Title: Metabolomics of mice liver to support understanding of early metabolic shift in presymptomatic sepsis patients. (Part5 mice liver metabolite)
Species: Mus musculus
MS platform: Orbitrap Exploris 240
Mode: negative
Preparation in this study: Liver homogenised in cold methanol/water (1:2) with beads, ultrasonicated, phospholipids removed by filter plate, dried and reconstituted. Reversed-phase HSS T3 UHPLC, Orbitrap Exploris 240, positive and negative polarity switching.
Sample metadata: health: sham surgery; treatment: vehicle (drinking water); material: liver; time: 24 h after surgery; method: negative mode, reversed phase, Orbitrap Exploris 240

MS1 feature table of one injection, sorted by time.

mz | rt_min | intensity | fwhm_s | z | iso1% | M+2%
312.951 | 5.58 | 1.8e5 | 3 | - | - | -
376.981 | 5.58 | 1.7e5 | 4 | - | - | -
497.062 | 5.58 | 1.5e5 | 3 | - | - | -
254.976 | 5.58 | 1.5e5 | 3 | - | - | -
288.937 | 5.58 | 1.4e5 | 3 | - | - | -
455.932 | 5.58 | 1.4e5 | 3 | 1 | 18 | 25
354.999 | 5.58 | 1.3e5 | 3 | - | - | -
147.045 | 5.58 | 1.3e5 | 3 | - | - | -
322.980 | 5.58 | 1.1e5 | 3 | - | - | -
300.962 | 5.58 | 9.8e4 | 3 | - | - | -
290.934 | 5.58 | 9.6e4 | 4 | - | - | -
306.999 | 5.58 | 9.1e4 | 3 | - | - | -
373.209 | 5.58 | 9.0e4 | 3 | - | - | -
143.935 | 5.58 | 8.1e4 | 25 | - | - | -
253.968 | 5.58 | 8.1e4 | 3 | - | - | -
321.972 | 5.58 | 7.3e4 | 3 | - | - | -
280.041 | 5.58 | 7.1e4 | 3 | - | - | -
316.963 | 5.58 | 6.9e4 | 3 | - | - | -
366.952 | 5.58 | 6.9e4 | 3 | - | - | -
422.987 | 5.58 | 6.5e4 | 3 | - | - | -
314.948 | 5.58 | 6.5e4 | 3 | - | - | -
630.866 | 5.58 | 6.4e4 | 3 | - | - | -
232.059 | 5.58 | 5.9e4 | 3 | - | - | -
324.913 | 5.58 | 5.9e4 | 3 | - | - | -
326.911 | 5.58 | 5.3e4 | 3 | - | - | -
426.930 | 5.58 | 5.2e4 | 3 | - | - | -
369.957 | 5.58 | 4.6e4 | 3 | - | - | -
311.943 | 5.58 | 4.6e4 | 3 | - | - | -
294.030 | 5.58 | 4.4e4 | 3 | - | - | -
256.973 | 5.58 | 4.0e4 | 3 | - | - | -
332.992 | 5.58 | 3.9e4 | 3 | - | - | -
358.976 | 5.58 | 3.7e4 | 3 | - | - | -
445.977 | 5.58 | 3.4e4 | 3 | - | - | -
164.836 | 5.59 | 2.2e5 | 86 | - | - | -
392.034 | 5.59 | 9.3e4 | 2 | - | - | -
601.864 | 5.59 | 3.6e4 | 3 | - | - | -
134.988 | 5.60 | 8.8e4 | 60 | - | - | -
195.811 | 5.61 | 1.2e5 | 12 | - | - | -
199.805 | 5.61 | 7.9e4 | 13 | - | - | -
286.177 | 5.61 | 5.1e4 | 3 | - | - | -
226.900 | 5.61 | 4.9e4 | 14 | - | - | -
218.817 | 5.61 | 3.8e4 | 3 | - | - | -
656.715 | 5.62 | 5.8e4 | 12 | - | - | -
258.146 | 5.62 | 4.9e4 | 3 | - | - | -
179.936 | 5.62 | 4.7e4 | 15 | - | - | -
304.097 | 5.64 | 1.4e5 | 3 | - | - | -
201.124 | 5.64 | 1.0e5 | 3 | - | - | -
511.793 | 5.64 | 8.0e4 | 35 | - | - | -
465.787 | 5.64 | 7.1e4 | 38 | 1 | 47 | -
494.790 | 5.64 | 6.5e4 | 86 | - | - | -
735.489 | 5.64 | 5.0e4 | 3 | - | - | -
157.872 | 5.65 | 1.8e5 | 97 | - | - | -
257.913 | 5.65 | 7.2e4 | 58 | - | - | -
293.114 | 5.66 | 1.1e5 | 3 | - | - | -
246.965 | 5.66 | 4.4e4 | 52 | - | - | -
146.935 | 5.66 | 3.6e4 | 34 | - | - | -
279.135 | 5.67 | 2.1e5 | 3 | - | - | -
267.074 | 5.67 | 1.2e5 | 3 | - | - | -
141.913 | 5.67 | 4.5e4 | 13 | - | - | -
136.902 | 5.67 | 3.9e4 | 15 | - | - | -
265.851 | 5.69 | 7.4e4 | 56 | - | - | -
187.109 | 5.69 | 6.4e4 | 3 | - | - | -
223.840 | 5.69 | 4.0e4 | 33 | - | - | -
123.878 | 5.72 | 9.1e4 | 12 | - | - | -
242.888 | 5.72 | 4.8e4 | 12 | - | - | -
209.834 | 5.73 | 1.7e5 | 12 | - | - | -
197.808 | 5.73 | 1.4e5 | 13 | - | - | -
234.924 | 5.73 | 5.3e4 | 12 | - | - | -
231.135 | 5.73 | 4.3e4 | 3 | - | - | -
161.850 | 5.74 | 2.1e5 | 11 | - | - | -
197.902 | 5.74 | 2.0e5 | 12 | - | - | -
163.847 | 5.74 | 2.0e5 | 12 | - | - | -
238.875 | 5.74 | 1.2e5 | 11 | - | - | -
187.873 | 5.74 | 9.7e4 | 12 | - | - | -
228.846 | 5.74 | 9.2e4 | 12 | - | - | -
248.904 | 5.74 | 8.7e4 | 12 | - | - | -
133.907 | 5.74 | 8.6e4 | 13 | - | - | -
224.895 | 5.74 | 7.5e4 | 11 | - | - | -
293.885 | 5.74 | 7.4e4 | 11 | - | - | -
165.844 | 5.74 | 7.1e4 | 12 | - | - | -
283.856 | 5.74 | 7.0e4 | 13 | - | - | -
230.843 | 5.74 | 6.9e4 | 12 | - | - | -
91.912 | 5.74 | 6.9e4 | 12 | - | - | -
119.908 | 5.74 | 6.5e4 | 7 | - | - | -
279.905 | 5.74 | 6.2e4 | 6 | - | - | -
303.913 | 5.74 | 6.1e4 | 12 | - | - | -
153.913 | 5.74 | 5.8e4 | 11 | - | - | -
189.870 | 5.74 | 5.8e4 | 12 | - | - | -
252.916 | 5.74 | 5.8e4 | 13 | - | - | -
85.947 | 5.74 | 5.0e4 | 12 | - | - | -
240.872 | 5.74 | 4.9e4 | 12 | - | - | -
143.884 | 5.74 | 4.7e4 | 13 | - | - | -
285.853 | 5.74 | 4.4e4 | 13 | - | - | -
122.894 | 5.74 | 4.2e4 | 13 | - | - | -
265.890 | 5.74 | 3.4e4 | 12 | - | - | -
145.881 | 5.74 | 3.4e4 | 6 | - | - | -
295.882 | 5.74 | 3.4e4 | 27 | - | - | -
221.842 | 5.75 | 2.0e5 | 56 | - | - | -
129.867 | 5.75 | 1.1e5 | 12 | - | - | -
213.873 | 5.75 | 8.3e4 | 12 | - | - | -
